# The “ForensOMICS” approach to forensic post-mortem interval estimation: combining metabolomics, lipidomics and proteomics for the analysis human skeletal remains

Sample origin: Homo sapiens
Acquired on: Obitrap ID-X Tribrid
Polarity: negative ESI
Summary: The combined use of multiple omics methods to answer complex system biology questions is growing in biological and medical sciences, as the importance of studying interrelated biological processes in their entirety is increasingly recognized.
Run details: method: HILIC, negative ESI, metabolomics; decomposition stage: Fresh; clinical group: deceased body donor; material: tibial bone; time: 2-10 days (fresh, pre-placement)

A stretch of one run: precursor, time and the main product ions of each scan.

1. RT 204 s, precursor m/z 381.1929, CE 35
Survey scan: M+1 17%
strong (>30%): 114.933 381.193
medium (5-30%): 82.944 97.931 98.939 176.900 244.887 315.899
weak (<5%): 151.089 197.780 255.051

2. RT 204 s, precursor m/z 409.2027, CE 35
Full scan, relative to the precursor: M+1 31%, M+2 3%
strong (>30%): 116.928 409.203
medium (5-30%): 99.925 100.933
weak (<5%): 84.938 111.021 115.920 125.841 157.846 169.971

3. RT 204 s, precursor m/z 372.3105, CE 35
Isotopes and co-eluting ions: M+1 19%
strong (>30%): 174.933 182.213 190.028 280.219 349.187

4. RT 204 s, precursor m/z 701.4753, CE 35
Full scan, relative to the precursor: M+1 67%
strong (>30%): 103.990 114.876 255.912 416.986 585.856

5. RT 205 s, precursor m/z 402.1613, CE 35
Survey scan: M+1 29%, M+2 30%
strong (>30%): 402.161
medium (5-30%): 99.925 118.899 129.975 135.902 334.160 366.185 391.909
weak (<5%): 71.045 98.074 107.045 143.041 361.380

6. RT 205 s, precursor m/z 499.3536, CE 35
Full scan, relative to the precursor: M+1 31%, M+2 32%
strong (>30%): 70.077 76.100 105.872 169.908 180.932 205.032 282.302 290.347 368.085 447.068

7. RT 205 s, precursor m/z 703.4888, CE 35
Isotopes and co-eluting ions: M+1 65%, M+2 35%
strong (>30%): 83.898 102.949 112.130 127.109 137.906 201.899 315.894 341.022 388.976 490.410 559.396

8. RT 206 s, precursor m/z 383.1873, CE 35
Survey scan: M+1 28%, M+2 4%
strong (>30%): 116.928 383.187
medium (5-30%): 99.925 100.933
weak (<5%): 84.938 115.920 253.252 321.188 339.198 353.177 371.187

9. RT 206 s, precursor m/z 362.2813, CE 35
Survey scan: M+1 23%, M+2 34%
strong (>30%): 61.988 173.400 173.409
medium (5-30%): 77.726 78.698 83.171 84.703 90.761 95.720 119.088 119.340 124.174 147.402 159.263 159.686 164.401 222.899

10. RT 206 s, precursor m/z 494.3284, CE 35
strong (>30%): 309.278 448.145
medium (5-30%): 77.885 130.026 136.106 185.185 208.975 225.998 275.795 316.048 358.095 462.334

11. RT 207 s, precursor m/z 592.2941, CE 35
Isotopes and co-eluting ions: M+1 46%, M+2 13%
strong (>30%): 592.294
medium (5-30%): 80.096 164.020 251.998 283.264 379.195 522.040 548.306 549.113 574.057

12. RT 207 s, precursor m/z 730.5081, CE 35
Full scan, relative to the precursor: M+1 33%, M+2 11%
strong (>30%): 165.041 462.288 552.338 594.385 684.435
medium (5-30%): 100.933 128.166 136.040 158.975 187.214 195.003 238.740 283.264 336.920 375.241 480.296 498.092
